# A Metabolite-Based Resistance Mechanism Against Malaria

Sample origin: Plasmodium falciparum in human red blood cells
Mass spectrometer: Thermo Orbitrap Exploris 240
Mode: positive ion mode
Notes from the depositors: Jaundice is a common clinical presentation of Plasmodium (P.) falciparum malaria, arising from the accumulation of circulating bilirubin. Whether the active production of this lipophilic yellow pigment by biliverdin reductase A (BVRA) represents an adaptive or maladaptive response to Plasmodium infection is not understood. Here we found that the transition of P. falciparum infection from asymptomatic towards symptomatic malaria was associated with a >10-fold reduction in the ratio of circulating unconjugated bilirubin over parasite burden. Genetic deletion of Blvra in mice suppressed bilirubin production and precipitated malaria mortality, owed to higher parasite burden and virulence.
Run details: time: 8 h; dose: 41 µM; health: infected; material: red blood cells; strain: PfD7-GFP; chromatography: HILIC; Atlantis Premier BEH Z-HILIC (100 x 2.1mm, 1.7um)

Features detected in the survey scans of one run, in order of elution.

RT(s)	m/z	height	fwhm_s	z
55	200.0913	2.8e5	3	-
55	238.1645	2.7e5	3	-
55	377.1336	2.6e5	3	-
55	379.1493	2.6e5	3	-
55	246.0968	2.5e5	4	-
55	409.1597	2.4e5	6	-
55	317.1489	2.3e5	3	-
55	181.9879	2.3e5	5	-
55	139.1227	2.2e5	3	-
55	381.1650	2.2e5	4	-
55	232.1178	2.0e5	4	-
55	188.1277	2.0e5	4	-
55	182.1900	1.9e5	6	-
55	351.1543	1.7e5	3	-
55	210.0757	1.6e5	3	-
55	594.3754	1.6e5	3	-
55	498.1863	1.5e5	3	-
55	228.0863	1.4e5	3	-
55	606.3684	1.3e5	3	-
55	346.2218	1.2e5	5	-
55	652.4100	1.2e5	4	-
55	622.4067	1.1e5	3	-
55	666.4329	1.0e5	3	-
55	650.3944	1.0e5	4	-
55	474.2901	1.0e5	3	-
55	167.1539	1.0e5	10	-
55	216.1953	9.2e4	6	-
55	562.3422	9.1e4	4	-
55	560.2178	8.9e4	5	-
55	244.1539	7.5e4	7	-
55	190.0859	7.3e4	4	-
55	184.1329	7.2e4	6	-
55	672.4068	6.9e4	4	-
55	556.2244	6.4e4	5	-
56	212.1489	5.4e5	6	-
56	190.9790	4.6e5	4	-
56	240.1802	3.4e5	12	-
56	186.9806	3.2e5	7	-
56	627.3281	3.0e5	3	-
56	125.1071	2.4e5	4	-
56	192.9759	2.1e5	4	-
56	184.1441	2.1e5	5	-
56	122.0962	2.1e5	5	-
56	149.9525	1.8e5	3	-
56	303.8832	1.6e5	3	-
56	494.8109	1.4e5	3	-
56	223.9880	1.2e5	5	-
56	144.9565	1.1e5	6	-
56	151.0349	1.1e5	5	-
56	139.9876	7.8e4	11	-
56	225.1263	7.2e4	8	-
56	215.1248	6.8e4	5	-
56	188.9782	5.5e4	7	-
57	76.0391	4.3e5	43	-
57	151.0962	3.3e5	9	-
57	97.0758	2.8e5	11	-
57	243.2790	1.5e5	4	-
57	178.1223	1.3e5	8	-
57	168.1227	8.7e4	10	-
57	140.9955	7.8e4	8	-
57	73.0759	5.5e4	12	-
58	102.1275	3.3e5	17	-
58	118.0860	2.9e5	13	1
58	100.1118	2.9e5	7	-
58	173.0781	1.9e5	7	-
58	90.0911	1.3e5	17	-
58	139.0499	5.3e4	9	-
63	388.3163	5.4e4	19	-
65	100.0754	6.1e4	14	-
66	80.0493	3.4e5	12	1
66	175.0863	3.6e5	5	1
66	232.1539	2.0e5	10	1
67	98.0710	3.4e5	5	-
67	113.0707	9.8e4	5	-
71	88.0755	2.2e5	5	-
72	98.0711	5.5e5	3	-
72	101.0707	2.5e5	8	-
72	113.0707	2.2e5	4	-
72	124.0867	2.1e5	4	-
72	131.0813	2.0e5	4	-
72	87.0915	1.2e5	4	-
72	103.0864	5.8e4	4	-
73	113.1071	1.8e5	20	-
74	375.3211	1.6e5	19	-
74	139.1227	1.0e5	16	1
77	88.0754	2.7e5	20	-
77	113.1071	1.8e5	13	-
77	115.1227	1.2e5	17	-
78	113.0706	5.3e5	4	-
78	110.0710	2.4e5	4	-
78	81.0445	2.2e5	6	-
78	97.0758	1.8e5	6	-
78	87.0914	1.7e5	5	-
78	103.0863	1.4e5	5	-
78	87.0550	1.1e5	4	-
78	115.0863	1.0e5	22	-
78	127.0863	9.1e4	5	-
78	112.0867	6.3e4	7	-
79	708.5101	3.0e5	17	1
79	364.3415	7.3e4	34	-
80	305.3026	3.1e5	25	1
81	360.3618	7.2e4	23	-
82	87.0551	8.4e4	20	-
82	127.0863	7.6e4	7	-
83	113.0707	3.7e5	7	-
83	81.0445	3.5e5	5	-
83	228.2681	8.4e4	18	1
84	144.9819	2.0e5	12	-
84	146.9801	8.9e4	10	-
84	476.3056	8.2e4	17	1
84	179.0924	6.4e4	7	-
84	176.1052	5.7e4	7	-
85	111.0914	3.6e5	10	-
85	344.2272	2.8e5	6	1
85	283.1746	2.5e5	6	1
85	393.1650	2.4e5	5	1
85	198.0757	2.3e5	4	-
85	328.2324	1.8e5	6	1
85	388.2534	1.5e5	15	-
85	432.2795	1.2e5	15	1
85	253.2634	1.1e5	17	-
85	163.0975	8.7e4	6	-
86	654.1315	5.1e5	4	1
86	212.0914	4.7e5	4	-
86	347.1596	3.3e5	4	-
86	170.1173	2.5e5	4	-
86	167.1540	2.0e5	5	-
86	315.1334	1.8e5	8	1
86	333.1440	1.4e5	6	1
86	321.1305	6.5e4	4	-
86	520.3315	5.4e4	14	1
87	284.2062	5.5e5	7	1
87	131.1621	5.0e5	4	-
87	619.1623	2.6e5	6	1
87	277.1043	1.8e5	4	-
87	261.1305	1.7e5	4	-
87	188.1278	1.5e5	4	-
87	214.2526	9.4e4	8	-
87	141.9583	5.6e4	6	-
88	182.9848	1.7e5	8	-
88	182.1900	8.0e4	9	-
89	217.1042	1.5e5	5	-
89	233.0781	1.5e5	4	-
89	212.1489	1.1e5	6	-
89	284.1870	1.0e5	4	-
89	664.1595	8.8e4	25	-
90	83.0601	5.0e5	12	-
90	60.0442	4.9e5	7	-
90	87.0914	4.4e5	4	-
90	186.2212	2.8e5	4	-
90	496.4198	6.4e4	31	-
90	68.5757	5.0e5	5	-
90	113.0707	3.8e5	9	-
90	126.1023	2.4e5	14	-
90	391.1492	1.7e5	7	-
90	690.1083	7.6e4	5	1
90	674.1339	5.9e4	6	-
91	570.4563	6.4e4	61	-
92	76.0391	5.0e5	7	-
92	110.0710	4.9e5	7	-
92	186.2213	3.7e5	5	-
92	123.0550	3.2e5	15	-
92	86.0791	3.0e5	12	-
92	129.0656	2.6e5	9	-
92	660.1655	2.4e5	9	-
92	97.0758	2.2e5	15	-
92	77.1325	2.1e5	5	-
92	341.2428	1.4e5	7	-
92	661.2332	1.2e5	10	1
92	122.0710	1.2e5	10	-
92	156.0764	9.4e4	13	-
92	648.1656	9.1e4	7	-
92	99.0914	8.2e4	11	-
92	804.2991	5.9e4	4	-
93	669.1782	2.3e5	14	1
93	90.0547	2.2e5	37	-
93	617.1449	1.8e5	9	-
93	617.2046	1.8e5	12	-
93	68.2426	1.8e5	5	-
93	68.6873	1.8e5	5	-
93	450.3204	1.7e5	5	-
93	655.2068	1.5e5	5	1
93	154.0450	1.5e5	7	-
93	705.1613	1.0e5	7	-
93	223.9433	8.8e4	8	-
93	677.1659	8.7e4	7	-
93	698.1416	8.2e4	9	-
93	482.1912	7.7e4	3	-
93	659.1779	7.5e4	7	-
93	316.2113	7.1e4	7	-
93	94.0649	6.6e4	7	-
93	704.1539	6.5e4	9	-
93	631.1617	6.1e4	22	-
93	154.2956	5.7e4	5	-
93	615.6716	5.6e4	9	-
93	676.1598	5.6e4	12	-
93	420.3311	5.5e4	18	-
93	73.0229	5.3e4	12	-
94	120.0475	3.0e5	4	-
94	151.0961	2.9e5	4	-
94	697.1877	2.2e5	4	-
94	301.9569	2.0e5	3	-
94	675.2116	1.6e5	16	1
94	124.0584	1.6e5	5	-
94	77.2441	1.5e5	4	-
94	815.2591	9.1e4	3	-
94	168.1227	7.9e4	5	-
94	395.1443	7.9e4	7	-
94	200.0912	7.6e4	4	-
94	144.0652	6.9e4	10	-
95	496.3388	5.2e5	4	1
95	140.0816	3.0e5	7	-
95	99.0550	2.8e5	5	-
95	632.1690	1.2e5	9	1
95	243.2062	1.2e5	6	-
95	379.1491	1.0e5	5	-
95	122.0962	9.4e4	208	-
95	219.9721	7.3e4	9	-
95	690.1385	5.4e4	7	-
96	616.1492	3.2e5	14	-
96	84.0805	2.2e5	58	-
96	616.2183	2.2e5	16	-
96	480.3436	1.2e5	4	-
96	68.5751	9.2e4	8	-
96	522.3546	8.0e4	4	-
96	308.0876	5.3e4	5	-
97	184.9852	2.4e5	96	-
97	706.2184	1.7e5	25	-
97	194.1171	1.3e5	5	-
97	155.1063	6.1e4	7	-
98	87.0914	4.4e5	4	-
98	146.1173	1.8e5	4	-
98	146.1537	1.6e5	4	-
98	682.1674	8.4e4	16	1
98	346.2218	7.7e4	5	-
98	176.1278	5.6e4	4	-
99	102.1274	2.0e5	6	-
99	651.1442	2.0e5	53	1
99	720.2337	1.1e5	17	-
99	616.2362	7.5e4	8	-
99	706.1443	5.9e4	7	-
100	61.0476	2.2e5	8	-
100	217.1543	1.2e5	4	-
101	132.1016	2.5e5	27	-
101	139.0500	1.8e5	6	-
102	194.1172	1.4e5	6	-
102	223.1073	1.3e5	4	-
102	674.1335	1.1e5	42	-
102	660.2125	9.1e4	17	-
102	707.2204	8.6e4	13	-
102	183.0760	7.9e4	6	-
102	302.2069	7.5e4	6	-
102	188.1641	5.7e4	6	-
102	244.1903	5.3e4	38	-
103	163.0420	3.3e5	5	-
103	195.1223	3.0e5	6	-
103	110.0710	2.5e5	8	-
103	321.0622	1.2e5	4	-
103	337.0361	9.6e4	4	-
103	343.1177	6.8e4	4	-
103	169.0685	5.3e5	5	-
103	171.1488	2.9e5	42	-
104	61.0476	1.8e5	19	-
104	146.1172	8.6e4	6	-
105	835.2852	2.2e5	7	1
106	617.1520	1.1e5	8	-
107	88.1118	5.9e4	9	-
108	113.0706	2.2e5	4	-
108	131.0812	1.7e5	4	-
108	99.0550	9.8e4	4	-
108	203.1386	7.4e4	6	-
109	195.1223	3.4e5	6	-
109	151.0580	3.0e5	15	1
109	212.0721	1.8e5	15	-
109	194.1171	1.4e5	9	-
109	781.2385	6.7e4	15	-
109	211.0757	6.2e4	12	-
109	169.0623	5.6e4	15	-
109	466.3153	5.4e4	11	-
110	118.1224	9.4e4	8	-
110	200.0914	7.9e4	6	-
110	293.1491	7.2e4	6	-
111	140.0816	1.2e5	7	-
112	111.0914	4.6e5	16	-
112	131.0813	4.1e5	5	-
112	101.0707	3.4e5	4	-
112	126.1023	3.2e5	6	-
112	110.0710	2.8e5	4	-
112	86.0792	2.0e5	5	-
112	616.2083	1.7e5	5	-
112	103.0864	1.5e5	5	-
112	70.0650	1.4e5	4	-
112	112.0867	1.3e5	8	-
112	99.0551	1.3e5	5	-
112	156.0765	1.0e5	6	-
112	190.0471	8.0e4	13	-
112	358.2065	8.0e4	11	-
112	620.1878	5.4e4	16	-
113	168.0699	1.1e5	11	-
113	170.0719	5.7e4	12	-
114	76.0391	3.2e5	15	-
114	184.0964	7.5e4	16	-
115	194.1171	1.5e5	4	-
116	195.1223	3.7e5	7	-
116	168.0677	2.1e5	4	-
116	168.0710	8.4e4	8	-
117	795.2492	7.3e4	8	1
117	162.0572	5.6e4	7	-
118	131.0813	1.9e5	3	-
118	194.1172	1.5e5	4	-
118	314.1804	1.4e5	12	1
118	110.0710	1.3e5	4	-
118	87.0914	1.3e5	6	-
118	124.0866	1.2e5	3	-
118	617.1521	7.4e4	11	-
118	159.0471	6.7e4	7	-
118	791.2421	6.3e4	8	-
119	98.0710	4.9e5	3	-
119	81.0445	1.4e5	4	-
119	266.1383	1.3e5	9	-
119	113.0707	8.7e4	4	-
119	86.0792	8.6e4	5	-
119	103.0864	6.2e4	5	-
121	171.1488	2.6e5	19	-
122	76.0391	3.1e5	7	-
122	616.2087	1.6e5	11	-
123	160.1078	6.3e4	6	-
124	194.1172	1.5e5	8	-
124	267.1449	6.0e4	10	-
125	353.0471	1.1e5	8	1
125	397.1533	5.5e4	8	-
128	244.1539	1.0e5	13	1
128	690.1084	9.8e4	48	-
128	76.0391	3.1e5	13	-
128	692.1838	9.2e4	6	1
129	195.1223	3.5e5	14	-
129	130.0859	1.9e5	7	-
129	246.2059	5.8e4	12	-
129	135.1028	5.7e4	8	-
130	88.0755	1.7e5	207	-
131	131.0812	4.9e5	5	-
131	124.0867	3.8e5	6	-
131	87.0914	3.1e5	4	-
131	103.0863	1.8e5	4	-
131	97.0758	1.5e5	48	-
131	113.0707	1.1e5	4	-
131	140.0816	9.8e4	4	-
131	99.0550	8.7e4	4	-
131	87.0551	8.0e4	5	-
131	156.0765	6.5e4	7	-
133	132.1016	1.9e5	22	-
133	152.0703	1.5e5	7	-
135	275.1097	6.7e4	14	-
136	331.1606	3.1e5	12	1
136	298.1854	6.3e4	20	-
136	270.1543	5.8e4	17	-
136	369.1164	5.7e4	12	-
137	152.0703	1.7e5	10	1
137	347.1231	1.6e5	14	1
137	376.2184	8.4e4	13	1
137	246.0967	6.3e4	9	-
137	375.1979	6.0e4	12	-
138	61.0476	1.9e5	95	-
138	353.1424	1.0e5	13	-
138	348.1071	5.3e4	12	-
139	171.0842	2.5e5	15	-
139	194.1172	1.4e5	5	-
141	131.0813	1.7e5	3	-
141	124.0867	1.6e5	4	-
141	113.0707	8.8e4	4	-
141	377.1449	1.5e5	12	1
141	616.2080	1.0e5	19	-
143	171.1489	2.5e5	16	-
143	139.0498	7.0e4	28	-
144	100.1118	1.1e5	95	-
144	126.1023	6.3e4	7	-
145	83.0602	3.7e5	32	-
145	124.0867	3.4e5	3	-
145	131.0813	2.5e5	3	-
145	81.0445	1.7e5	7	-
145	110.0710	1.4e5	4	-
145	113.0707	1.4e5	4	-
145	87.0914	1.0e5	4	-
145	86.0792	8.1e4	7	-
145	140.0816	7.8e4	5	-
145	103.0863	7.6e4	4	-
145	99.0551	7.2e4	6	-
145	90.0911	6.7e4	113	-
146	194.1172	1.3e5	9	-
147	76.0391	3.0e5	11	-
149	200.0849	1.1e5	10	-
149	190.0893	6.5e4	16	-
150	75.0996	6.1e4	44	-
151	98.0710	5.1e5	4	-
151	87.0914	3.4e5	4	-
151	182.1033	3.2e5	5	-
151	131.0813	3.2e5	6	-
151	124.0867	2.6e5	4	-
151	110.0711	2.2e5	4	-
151	123.0550	1.8e5	35	1
